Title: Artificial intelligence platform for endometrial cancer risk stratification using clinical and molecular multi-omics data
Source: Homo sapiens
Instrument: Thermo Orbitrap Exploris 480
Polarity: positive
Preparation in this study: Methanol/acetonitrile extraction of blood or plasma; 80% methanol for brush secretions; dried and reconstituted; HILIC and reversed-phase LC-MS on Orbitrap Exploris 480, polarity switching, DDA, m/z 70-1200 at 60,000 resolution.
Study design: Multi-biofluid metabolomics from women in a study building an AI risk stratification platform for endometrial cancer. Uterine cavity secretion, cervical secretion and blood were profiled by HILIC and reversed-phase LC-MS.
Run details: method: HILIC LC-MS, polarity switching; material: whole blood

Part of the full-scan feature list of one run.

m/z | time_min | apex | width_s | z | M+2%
573.451 | 0.97 | 2.7e6 | 12 | 1 | -
439.164 | 0.97 | 2.5e6 | 11 | 1 | 31
705.486 | 0.97 | 2.1e6 | 4 | 2 | -
547.436 | 0.97 | 1.6e6 | 5 | 1 | -
151.096 | 0.97 | 1.5e6 | 12 | - | -
447.347 | 0.97 | 1.4e6 | 17 | 1 | -
475.378 | 0.97 | 1.1e6 | 26 | 1 | -
640.551 | 0.97 | 1.1e6 | 15 | - | -
591.461 | 0.97 | 1.0e6 | 36 | - | -
529.425 | 0.97 | 9.4e5 | 7 | - | -
504.413 | 0.97 | 9.1e5 | 12 | - | -
563.214 | 0.97 | 9.0e5 | 5 | - | -
569.418 | 0.97 | 8.6e5 | 3 | - | -
457.368 | 0.97 | 8.5e5 | 5 | - | -
534.460 | 0.97 | 7.7e5 | 12 | - | -
288.290 | 0.97 | 7.6e5 | 5 | - | -
207.174 | 0.97 | 7.3e5 | 8 | - | -
592.494 | 0.97 | 7.2e5 | 9 | - | -
223.084 | 0.97 | 7.2e5 | 13 | - | -
493.388 | 0.97 | 6.4e5 | 25 | - | -
415.320 | 0.97 | 6.2e5 | 8 | - | -
549.451 | 0.97 | 5.7e5 | 21 | - | -
594.480 | 0.97 | 5.4e5 | 5 | - | -
571.434 | 0.97 | 5.4e5 | 33 | - | -
288.199 | 0.97 | 5.0e5 | 7 | - | -
284.207 | 0.97 | 4.9e5 | 14 | - | -
321.131 | 0.97 | 4.7e5 | 19 | - | -
284.081 | 0.98 | 2.9e6 | 9 | 1 | -
633.448 | 0.98 | 1.6e6 | 11 | - | -
391.357 | 0.98 | 1.6e6 | 13 | - | -
529.383 | 0.98 | 1.2e6 | 4 | 2 | -
91.054 | 0.98 | 9.4e5 | 15 | - | -
465.357 | 0.98 | 7.3e5 | 13 | - | -
436.350 | 0.98 | 6.6e5 | 11 | - | -
515.371 | 0.98 | 6.1e5 | 40 | - | -
539.447 | 0.98 | 6.0e5 | 36 | - | -
196.126 | 0.98 | 5.2e5 | 11 | - | -
617.475 | 0.99 | 4.8e6 | 20 | 1 | -
595.493 | 0.99 | 2.0e6 | 11 | 1 | -
551.395 | 0.99 | 1.5e6 | 5 | 2 | -
